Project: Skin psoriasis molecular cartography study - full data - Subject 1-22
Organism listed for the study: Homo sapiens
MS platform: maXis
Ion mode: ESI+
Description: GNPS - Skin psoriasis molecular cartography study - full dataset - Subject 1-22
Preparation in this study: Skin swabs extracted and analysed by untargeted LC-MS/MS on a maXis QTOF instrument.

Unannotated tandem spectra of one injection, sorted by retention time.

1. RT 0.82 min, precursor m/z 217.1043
Peak m/z,norm. int.
99.079,0.04
121.025,0.04
135.076,0.03
137.101,0.04
156.037,0.04
175.081,0.05
181.081,0.10
183.102,0.08
189.127,0.04
198.114,0.03
199.063,0.07
199.101,0.07
201.118,0.05
217.104,1.00

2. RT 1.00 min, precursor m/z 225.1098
Peak m/z,norm. int.
105.070,0.10
109.104,0.10
129.089,0.08
133.103,0.06
139.079,0.06
155.030,0.08
191.039,0.10
197.014,0.06
206.100,0.08
207.074,0.09
207.096,0.11
207.143,0.12
209.147,0.06
225.112,1.00

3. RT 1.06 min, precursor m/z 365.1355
Peak m/z,norm. int.
98.996,0.12
100.124,0.12
101.057,0.10
167.072,0.38
191.112,0.12
216.044,0.13
233.077,0.17
285.065,0.13
299.166,0.10
345.046,0.11
345.143,0.09
349.143,0.12
349.253,0.23
365.138,1.00

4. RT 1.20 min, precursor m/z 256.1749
Peak m/z,norm. int.
89.057,0.06
123.117,0.03
133.087,0.14
137.101,0.03
163.075,0.28
163.149,0.04
187.167,0.03
195.118,0.04
216.131,0.04
221.080,0.05
237.220,0.03
239.098,0.04
239.149,1.00
240.159,0.06

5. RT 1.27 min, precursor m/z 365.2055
Peak m/z,norm. int.
133.087,0.15
143.113,0.14
167.071,0.18
183.097,0.20
187.079,0.07
188.069,1.00
189.074,0.18
205.100,0.79
206.096,0.12
207.064,0.11
215.157,0.07
228.192,0.07
268.095,0.08
349.253,0.14

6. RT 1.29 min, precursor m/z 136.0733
Peak m/z,norm. int.
88.931,0.03
92.057,0.05
95.073,0.03
109.064,0.04
116.970,0.05
117.084,0.02
136.073,1.00

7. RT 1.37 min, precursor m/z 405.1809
Peak m/z,norm. int.
157.125,0.36
167.070,0.26
188.070,0.52
199.065,0.20
205.099,0.79
217.073,0.99
227.058,0.28
229.106,0.28
235.087,0.37
245.068,1.00
263.081,1.00
264.084,0.44
279.066,0.23
359.172,0.38

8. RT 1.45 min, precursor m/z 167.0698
Peak m/z,norm. int.
107.089,0.14
110.070,0.09
111.083,0.10
120.085,0.13
121.103,0.08
123.081,0.17
124.089,0.09
125.059,0.12
139.115,0.08
143.138,0.11
149.024,0.11
149.061,0.10
151.090,0.09
167.068,1.00

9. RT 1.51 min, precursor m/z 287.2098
Peak m/z,norm. int.
105.079,0.07
115.096,0.09
130.098,0.08
139.036,0.08
141.088,0.08
170.061,0.07
179.024,0.07
182.154,0.18
184.174,0.09
229.144,0.08
231.059,0.07
241.122,0.06
270.174,0.10
287.208,1.00

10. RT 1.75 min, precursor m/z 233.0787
Peak m/z,norm. int.
95.084,0.05
106.061,0.04
130.088,0.05
132.087,0.04
139.074,0.05
155.068,0.09
179.115,0.04
183.911,0.04
197.080,0.04
198.969,0.05
199.101,0.16
217.106,0.15
217.148,0.04
233.080,1.00

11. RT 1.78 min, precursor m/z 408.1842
Peak m/z,norm. int.
151.040,0.32
167.070,1.00
185.047,0.10
193.079,0.13
195.060,0.14
207.095,0.13
211.095,0.46
217.140,0.17
225.113,0.25
227.091,0.14
229.107,0.42
245.138,0.10
246.143,0.10
303.084,0.60

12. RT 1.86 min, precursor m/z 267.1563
Peak m/z,norm. int.
114.101,0.06
136.075,0.10
139.118,0.07
149.018,0.06
159.126,0.06
165.163,0.06
176.151,0.05
191.106,0.06
205.113,0.09
232.173,0.06
248.119,0.05
249.118,0.06
249.150,0.10
267.155,1.00

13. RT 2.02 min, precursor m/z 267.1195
Peak m/z,norm. int.
111.084,0.08
115.075,0.14
145.085,0.08
151.122,0.07
163.080,0.08
181.071,0.07
197.117,0.07
209.119,0.14
221.151,0.08
230.109,0.09
231.135,0.09
249.136,0.21
251.200,0.10
267.118,1.00

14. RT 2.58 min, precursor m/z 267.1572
Peak m/z,norm. int.
123.079,0.04
125.056,0.04
127.074,0.04
173.096,0.05
187.074,0.08
190.094,0.04
209.116,0.06
213.121,0.04
231.105,0.05
231.141,0.07
249.113,0.74
250.118,0.06
265.142,0.08
267.156,1.00

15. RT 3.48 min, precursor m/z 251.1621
Peak m/z,norm. int.
93.069,0.04
99.047,0.06
120.085,0.03
157.100,0.05
159.080,0.03
163.118,0.04
167.109,0.04
175.130,0.04
209.113,0.05
223.120,0.04
233.116,0.08
233.161,0.08
235.133,0.05
251.161,1.00

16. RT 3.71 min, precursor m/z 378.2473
Peak m/z,norm. int.
99.039,0.29
107.084,0.23
109.100,0.33
133.103,0.29
137.096,0.21
151.075,0.33
153.093,0.21
189.111,0.24
343.166,0.22
343.213,1.00
359.165,0.26
359.259,0.25
361.235,0.39
376.197,0.24

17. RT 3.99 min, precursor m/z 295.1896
Peak m/z,norm. int.
163.113,0.22
197.058,0.23
199.075,0.35
209.115,0.63
211.079,0.23
219.082,0.22
223.074,0.24
237.092,0.85
251.139,0.24
277.182,0.45
279.139,1.00
293.175,0.30
293.208,0.25
295.186,0.87

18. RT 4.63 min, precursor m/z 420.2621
Peak m/z,norm. int.
125.099,0.11
139.110,0.11
141.093,0.09
213.110,0.33
217.142,0.19
227.130,0.24
241.145,0.20
245.138,0.18
259.153,0.32
383.246,0.16
385.221,0.63
386.221,0.13
401.252,1.00
402.261,0.20

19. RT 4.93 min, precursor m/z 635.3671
Peak m/z,norm. int.
171.098,0.11
189.113,0.13
227.127,0.15
245.139,0.12
369.224,0.23
387.234,0.15
415.235,0.13
447.262,0.14
475.259,0.11
599.339,0.11
601.327,0.12
617.350,0.16
633.363,0.44
635.373,1.00

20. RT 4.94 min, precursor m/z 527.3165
Peak m/z,norm. int.
125.098,0.30
127.112,0.29
143.103,0.47
153.090,0.47
209.150,0.31
227.167,0.42
247.168,0.32
477.318,0.57
489.349,0.31
491.314,0.37
493.319,0.65
495.337,0.34
525.332,0.30
527.323,1.00

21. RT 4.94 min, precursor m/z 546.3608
Peak m/z,norm. int.
125.097,0.79
181.123,0.51
199.131,0.47
227.130,0.45
267.156,0.42
333.212,0.50
411.276,0.85
509.286,0.54
509.305,0.54
511.326,1.00
512.328,0.46
525.396,0.51
529.344,0.43
544.294,0.43

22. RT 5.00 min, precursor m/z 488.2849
Peak m/z,norm. int.
181.118,0.36
210.117,0.27
227.125,1.00
228.128,0.28
245.138,0.83
433.261,0.31
451.269,0.39
453.243,0.70
453.292,0.34
453.342,0.29
454.249,0.33
469.301,0.30
471.256,0.37
486.306,0.38

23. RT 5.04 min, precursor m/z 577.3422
Peak m/z,norm. int.
213.111,0.14
227.128,0.41
245.141,0.17
363.212,0.16
437.250,0.17
463.264,0.21
539.359,0.14
541.301,0.34
542.309,0.16
543.319,0.21
559.310,0.25
561.338,0.16
575.324,0.92
577.338,1.00

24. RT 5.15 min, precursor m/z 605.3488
Peak m/z,norm. int.
189.114,0.62
213.114,0.28
227.127,1.00
245.136,0.32
369.227,0.34
383.214,0.25
387.236,0.55
417.245,0.50
445.245,0.38
569.292,0.69
587.342,0.67
602.354,0.27
603.383,0.98
605.358,0.74

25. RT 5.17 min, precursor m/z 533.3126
Peak m/z,norm. int.
184.073,0.13
193.121,0.09
227.128,0.16
245.137,0.17
359.243,0.11
399.225,0.10
417.223,0.11
501.347,0.08
513.316,0.09
515.298,0.15
515.329,0.16
519.344,0.13
531.293,0.40
533.306,1.00

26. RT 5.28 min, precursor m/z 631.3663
Peak m/z,norm. int.
125.100,0.25
209.119,0.27
209.155,0.22
227.129,1.00
228.128,0.23
387.234,0.22
407.245,0.27
411.236,0.24
469.241,0.21
595.349,0.51
597.327,0.21
629.338,0.30
629.373,0.39
631.362,0.60

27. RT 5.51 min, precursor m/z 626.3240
Peak m/z,norm. int.
125.095,0.07
133.099,0.07
189.113,0.06
211.094,0.09
227.132,0.13
437.216,0.43
438.219,0.10
591.354,0.06
623.329,0.07
623.377,0.12
624.308,0.06
624.349,0.10
624.388,0.06
626.320,1.00

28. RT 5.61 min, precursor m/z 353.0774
Peak m/z,norm. int.
121.068,0.19
129.054,0.17
141.086,0.17
153.093,0.27
165.096,0.19
183.113,0.15
185.136,0.15
279.237,0.18
287.172,0.20
301.218,0.19
335.253,0.15
337.223,0.20
351.216,0.73
353.076,1.00

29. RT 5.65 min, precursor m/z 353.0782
Peak m/z,norm. int.
109.063,0.19
127.077,0.10
145.109,0.12
145.124,0.12
165.092,0.13
182.126,0.11
293.205,0.12
307.225,0.11
309.222,0.10
333.203,0.11
335.218,0.31
337.102,0.12
351.211,0.35
353.078,1.00

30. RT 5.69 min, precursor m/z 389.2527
Peak m/z,norm. int.
93.069,0.13
97.101,0.13
111.080,0.09
127.113,0.15
189.112,0.26
201.149,1.00
227.128,0.47
228.133,0.09
229.143,0.15
245.138,0.54
353.232,0.13
371.244,0.94
387.233,0.17
389.249,0.77
